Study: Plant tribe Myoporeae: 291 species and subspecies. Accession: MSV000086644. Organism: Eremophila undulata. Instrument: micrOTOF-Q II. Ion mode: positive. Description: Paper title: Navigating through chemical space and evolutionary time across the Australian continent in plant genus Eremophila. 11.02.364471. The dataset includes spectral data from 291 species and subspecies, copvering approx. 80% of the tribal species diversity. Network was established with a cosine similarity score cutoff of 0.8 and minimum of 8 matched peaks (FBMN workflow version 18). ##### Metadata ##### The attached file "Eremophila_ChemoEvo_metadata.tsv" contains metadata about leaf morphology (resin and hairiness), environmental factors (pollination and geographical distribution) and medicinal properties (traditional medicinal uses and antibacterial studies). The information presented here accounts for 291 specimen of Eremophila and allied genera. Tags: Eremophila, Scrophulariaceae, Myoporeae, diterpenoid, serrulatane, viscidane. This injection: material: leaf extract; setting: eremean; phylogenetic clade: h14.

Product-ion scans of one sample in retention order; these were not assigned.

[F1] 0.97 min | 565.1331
major | 427.104	409.090	511.120	529.136	547.145	379.083	499.129	445.110	481.111	397.095	428.101	457.115	493.116	469.114
moderate | 530.134	410.096	451.099	325.069	475.110	391.083	548.150	512.125	446.116	463.104	439.101	355.083	433.095	380.083

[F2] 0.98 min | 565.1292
major | 427.103	409.094	511.127	529.133	481.112	457.113	499.121	379.079	445.114	547.145
moderate | 469.113	325.071	391.084	530.130	428.103	397.089	410.091	512.118	548.146	493.117	500.133	475.113	439.097	421.090	355.084	451.098	458.113	446.127

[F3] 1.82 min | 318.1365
major | 85.028	121.064	127.039
moderate | 97.029	145.049	187.074	91.040	69.032	81.043	87.042	122.067	159.076	61.030	73.028	99.041	109.031

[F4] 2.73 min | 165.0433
major | 91.054	119.051
moderate | 147.045	120.055	65.039	92.057	131.073	77.043
minor | 123.046

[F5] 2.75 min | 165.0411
major | 91.054	119.048
moderate | 147.046	65.040
minor | 92.059

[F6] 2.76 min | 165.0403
major | 91.054	119.049	147.046
moderate | 65.037	92.058
minor | 123.039	95.048

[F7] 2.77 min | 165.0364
major | 119.048	91.054
moderate | 147.045	65.039	95.049	92.056	77.040
minor | 120.109

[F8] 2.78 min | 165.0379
major | 91.054	119.050
moderate | 147.044	92.056	65.036	120.049
minor | 77.039	103.055

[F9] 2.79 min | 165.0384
major | 91.055	119.051	147.045
moderate | 65.037	123.048	121.059	77.036	108.057	92.056
minor | 120.054	148.047	139.042

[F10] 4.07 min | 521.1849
major | 131.048	163.077	161.060
moderate | 132.058	103.058	164.080	187.082	324.134
minor | 95.054	217.158	145.055

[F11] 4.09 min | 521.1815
major | 131.049	163.076	161.062
moderate | 103.055	132.055	164.079	162.063
minor | 323.132	187.087	133.064	311.154	218.117

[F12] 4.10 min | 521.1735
major | 131.049	163.077	161.059
moderate | 164.077	137.061	103.055	162.063	132.049	179.068
minor | 105.065	187.073	133.063

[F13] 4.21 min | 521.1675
major | 131.049	163.075
moderate | 161.061	103.053	162.064	164.072	187.077	133.061	311.308	132.059
minor | 311.101

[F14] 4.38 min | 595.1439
major | 457.112	559.146	439.098	475.124	458.118	409.093	427.103	499.125	541.133
moderate | 355.079	379.086	577.162	440.107	421.086	511.124	577.245	523.134	560.142	481.111	445.105	529.147	459.108	403.124	428.114	542.145	421.136	578.158	403.080

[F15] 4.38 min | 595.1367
major | 457.114	559.148	475.131	409.088	577.155	427.096
moderate | 355.080	511.117	458.109	499.120	439.094	481.115	379.080	325.072	523.123	421.093	541.147	445.117	337.060	578.156	560.145	529.134	511.222	476.142	524.158	428.121	500.131	392.085

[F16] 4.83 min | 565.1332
major | 427.102	529.139	409.095	511.119	499.128	379.089	445.115	428.105	391.075	547.153	530.155
moderate | 481.117	457.106	410.096	433.093	397.088	482.122	512.128	493.111	469.116	355.114	493.190	439.114	500.131	464.094	325.071	500.204	337.075

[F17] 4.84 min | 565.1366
major | 427.101	409.094	511.121	529.132	547.144	469.110	499.121	445.113	481.116	457.113
moderate | 410.093	379.088	493.119	397.093	512.130	548.148	428.098	391.078	355.084	439.104	325.066	475.113	530.143	482.123	380.093	499.206	433.091	451.099

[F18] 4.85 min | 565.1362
major | 427.100	409.092	511.124	529.138	547.142	499.130	379.086	530.143	481.109	445.110	469.114
moderate | 428.100	475.109	457.111	410.089	493.116	548.144	325.076	397.097	439.120	512.119	355.075	391.086	482.121	415.094	337.071	470.117	433.094

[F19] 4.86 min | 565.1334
major | 427.100	409.093	529.135	511.124	547.156	499.129	379.086	481.113
moderate | 457.119	530.137	512.121	445.114	428.103	469.112	397.080	325.071	493.118	475.113	410.093	548.143	451.095	391.088	439.100	482.118	410.147	421.084	475.175	500.130

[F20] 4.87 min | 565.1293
major | 427.101	409.095	511.128	529.135	379.082	481.114	547.137	499.121	469.111	445.114	410.093	493.119
moderate | 512.128	391.088	355.081	475.120	397.091	439.098	428.102	500.132	457.112	482.119	458.123	415.100	463.099	548.162	380.089	530.142

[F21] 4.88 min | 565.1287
major | 427.104	409.093	511.124	529.130	547.142	499.122	457.115	379.082	469.111	530.143
moderate | 481.114	428.110	445.112	493.105	475.115	391.086	512.124	548.149	397.097	410.092	470.118	439.108	458.108	337.068	355.083	428.187	494.114	499.198

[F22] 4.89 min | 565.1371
major | 427.105	511.121	409.095	529.140	547.143	379.085	499.130	457.118	481.113	445.114
moderate | 428.106	512.125	410.091	355.082	530.137	439.103	548.144	391.081	493.116	397.088	469.122	451.104	475.126	415.101	500.130	325.079	392.085	421.086

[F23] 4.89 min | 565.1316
major | 427.103	409.091	511.121	529.134	547.148	481.113	379.081	499.124
moderate | 445.120	410.100	512.127	469.106	457.108	428.107	451.100	530.134	325.075	493.104	397.092	337.073	439.100	475.117	391.087	380.081	548.158	415.104	355.085	446.138

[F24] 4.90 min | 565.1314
major | 427.106	409.087	511.118	529.132	547.143	445.116	379.078	481.110	499.120	469.117	397.094
moderate | 428.108	512.118	457.111	493.109	530.141	410.098	548.145	451.105	475.109	421.090	355.082	446.114	415.099	500.135	391.080	325.075	380.079

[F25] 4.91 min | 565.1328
major | 409.092	529.131	427.101	511.132	379.082	481.112	499.132	547.141	445.111	457.112	469.112	530.134	428.116	410.098
moderate | 475.116	512.120	493.111	451.112	397.088	439.100	391.073	463.095	458.125	325.071	355.083	446.111	500.133	548.136

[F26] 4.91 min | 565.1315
major | 427.105	409.097	511.120	529.131	547.145	445.110	499.128	469.118	481.121	379.076
moderate | 457.109	410.093	397.092	428.105	493.108	391.076	451.099	475.120	512.132	530.142	325.077	355.077	439.098	548.145	433.097	482.128	421.091	307.063

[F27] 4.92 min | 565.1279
major | 427.105	409.094	529.137	511.123	379.084	547.144	499.129	445.112	469.114
moderate | 481.118	428.111	410.096	512.125	325.066	457.119	397.090	439.096	475.106	530.131	493.115	451.095	391.080	421.090	458.162	548.156	355.087	337.070	415.096

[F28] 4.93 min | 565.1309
major | 427.107	409.097	511.127	529.137	547.148	379.081	445.113	469.112	499.128	457.109
moderate | 481.120	428.108	512.126	475.117	391.078	493.114	530.138	397.097	410.098	548.148	380.078	325.070	451.102	337.068	421.089	482.124	355.081	415.105

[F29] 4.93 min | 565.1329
major | 427.103	409.094	529.134	511.122	547.153	499.124	379.080	481.111	445.112
moderate | 457.115	428.112	469.116	410.091	530.130	397.091	391.084	512.130	493.110	548.142	500.137	355.086	439.101	475.111	337.064	429.104	451.104	325.073	380.083

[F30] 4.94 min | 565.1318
major | 427.104	511.124	409.095	529.134	547.146	379.082	499.126	457.112	469.110	428.108
moderate | 445.113	397.092	493.110	481.115	391.079	548.151	325.070	530.137	410.094	512.126	439.100	475.108	482.115	433.088	446.110	500.126	398.094	421.093

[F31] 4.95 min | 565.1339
major | 427.102	409.094	511.130	529.136	547.145	499.129	379.085	457.109	445.110	481.112	469.111	428.107	493.109
moderate | 391.083	512.128	530.133	397.091	410.097	548.152	475.112	355.083	325.068	439.098	458.113	494.116	421.093	451.104	500.124

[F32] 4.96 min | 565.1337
major | 427.102	409.094	529.135	511.125	547.147	379.080	445.112	499.128	481.112	469.112	512.126	391.080	428.106	493.117	457.113	410.094
moderate | 397.098	530.147	451.097	475.114	355.080	439.098	548.148	421.085	458.114	337.070	494.117	433.096

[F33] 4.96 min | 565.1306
major | 427.102	409.089	529.130	511.123	547.139	481.109	379.079	457.107	445.108	499.120	493.107	469.108	397.100
moderate | 428.111	512.132	530.132	439.099	451.098	410.093	494.111	391.090	337.069	325.068	548.146	415.098	475.119	500.118	446.115

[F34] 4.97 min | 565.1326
major | 427.102	409.092	529.134	511.124	547.145	457.110	481.113	445.105	379.083	499.125
moderate | 469.113	530.141	397.089	428.105	493.115	475.119	410.091	391.089	548.141	355.078	439.100	337.077	512.119	500.125	415.106	463.105	325.074	451.106

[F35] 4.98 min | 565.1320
major | 427.101	409.090	529.130	511.124	547.145	445.112	469.109	499.122	457.115	481.114	379.081	397.089	512.121	410.097	530.139
moderate | 493.116	428.108	451.103	391.084	337.071	439.108	355.082	325.071	475.115	548.151	500.127	415.099	349.074

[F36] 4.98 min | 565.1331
major | 427.103	409.092	529.132	511.125	547.144	499.121	379.083	445.112	457.108	397.093	469.116
moderate | 481.114	493.112	530.133	428.106	451.103	512.129	391.080	410.095	548.146	439.109	415.103	355.077	500.124	446.120	475.121	325.072	337.067

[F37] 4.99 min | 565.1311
major | 427.102	529.135	511.124	409.092	547.143	445.112	379.081	499.119	481.113	457.112	469.113	397.093	493.111
moderate | 428.101	530.134	512.132	415.099	391.077	325.069	451.096	337.072	439.106	548.155	446.113	380.084	410.101	433.092	421.088

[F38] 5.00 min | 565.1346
major | 427.101	409.091	511.123	529.135	547.144	499.127	445.113	379.082	481.115	469.113	397.093	457.113	493.111	530.132	410.098
moderate | 428.104	512.122	439.103	451.097	355.081	548.141	415.099	337.071	391.076	325.071	475.116	500.129	433.085

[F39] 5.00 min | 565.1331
major | 427.103	529.134	409.092	511.124	445.109	547.142	499.127	469.109	481.113	379.080	457.113	397.091
moderate | 493.113	428.103	530.136	325.068	512.128	410.090	391.077	451.100	415.097	439.106	475.113	548.158	337.068	421.088	500.128	470.119

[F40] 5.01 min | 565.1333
major | 427.102	409.091	529.133	511.126	547.145	499.123	445.112	469.112	379.080	481.110	457.117	397.092
moderate | 493.114	428.105	451.103	512.127	410.092	415.101	530.145	548.148	391.076	325.070	439.102	355.086	475.121	500.122	433.092	337.073

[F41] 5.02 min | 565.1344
major | 427.102	409.090	511.121	529.132	499.120	547.140	445.109	469.111	379.080	481.113	457.110	530.135
moderate | 428.103	397.092	493.111	512.124	410.095	355.079	325.069	475.111	451.101	391.081	415.101	439.099	446.112	500.136	458.115	421.090

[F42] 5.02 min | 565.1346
major | 427.103	409.091	529.131	511.124	547.145	499.122	379.080	445.110	481.111	457.110	397.093	469.111
moderate | 493.110	428.105	410.094	512.127	391.080	530.136	325.074	475.117	421.089	451.103	500.125	415.096	439.100	548.148	337.070	355.084

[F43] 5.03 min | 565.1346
major | 427.101	409.093	529.134	511.126	547.145	499.122	481.114	445.111	379.082	469.112	457.111
moderate | 397.093	391.078	428.105	493.113	530.135	512.126	410.096	475.113	451.105	355.079	439.105	325.075	548.146	380.085	421.094	337.069	415.104

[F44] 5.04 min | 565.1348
major | 427.103	511.124	409.091	529.131	547.143	379.082	499.122	481.111	445.110
moderate | 457.113	469.115	530.140	493.112	397.090	512.127	428.105	391.079	410.098	475.119	355.082	337.075	451.101	325.072	500.120	439.101	548.145	482.118	415.103

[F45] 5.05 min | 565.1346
major | 427.101	511.122	409.092	529.134	379.081	547.141	499.122	481.111
moderate | 445.113	428.106	457.112	493.113	469.115	397.095	410.094	512.126	530.132	391.078	475.114	325.068	355.081	500.129	451.102	548.148	439.105	421.096	415.101	337.072

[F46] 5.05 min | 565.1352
major | 427.101	409.090	529.133	511.124	499.124	547.141	379.080
moderate | 481.111	457.110	428.105	391.081	445.112	512.127	410.093	493.108	469.113	530.132	397.094	475.118	325.074	548.146	355.081	500.132	446.116	433.092	337.070	451.095	380.089

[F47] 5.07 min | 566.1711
major | 427.103	409.095	511.125	529.135	547.143	499.123	379.081	481.117
moderate | 428.102	445.112	512.122	457.113	530.137	410.095	391.083	355.084	493.114	469.116	325.075	475.118	439.107	500.125	451.106	548.150	397.095	433.091	470.124	482.119

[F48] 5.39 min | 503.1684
major | 137.062	311.128	323.126
moderate | 279.106	161.061	187.077	175.083	291.101	138.065	312.132	251.105	199.074	263.106	163.073	295.137	176.074	85.029
minor | 305.157	280.109	290.121	292.112	296.105	188.075	309.094	145.048	165.047	162.059	232.104

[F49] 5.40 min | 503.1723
major | 137.061	311.129	175.077	279.104
moderate | 323.129	187.074	291.098	251.101	161.063	312.131	199.070	138.066	85.027	127.039	312.292	176.076	292.113
minor | 263.100	162.056	285.157	291.143	149.054	131.042	99.039	272.128	163.072

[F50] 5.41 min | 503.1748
major | 137.061	311.126	279.100	175.076
moderate | 291.111	161.060	323.126	85.029	312.135	187.075	199.074	97.027	163.081	138.061	251.115	122.037
minor | 129.068	292.105	127.055	200.081	324.138	333.135	280.107

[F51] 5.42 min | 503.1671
major | 137.061	311.132	175.078	279.100
moderate | 312.132	187.074	323.132	161.059	251.108	138.065	291.101	280.108	295.129
minor | 85.026	324.121	97.044	131.044	293.136	251.154	127.037	294.130	167.069	278.817	149.060	217.088
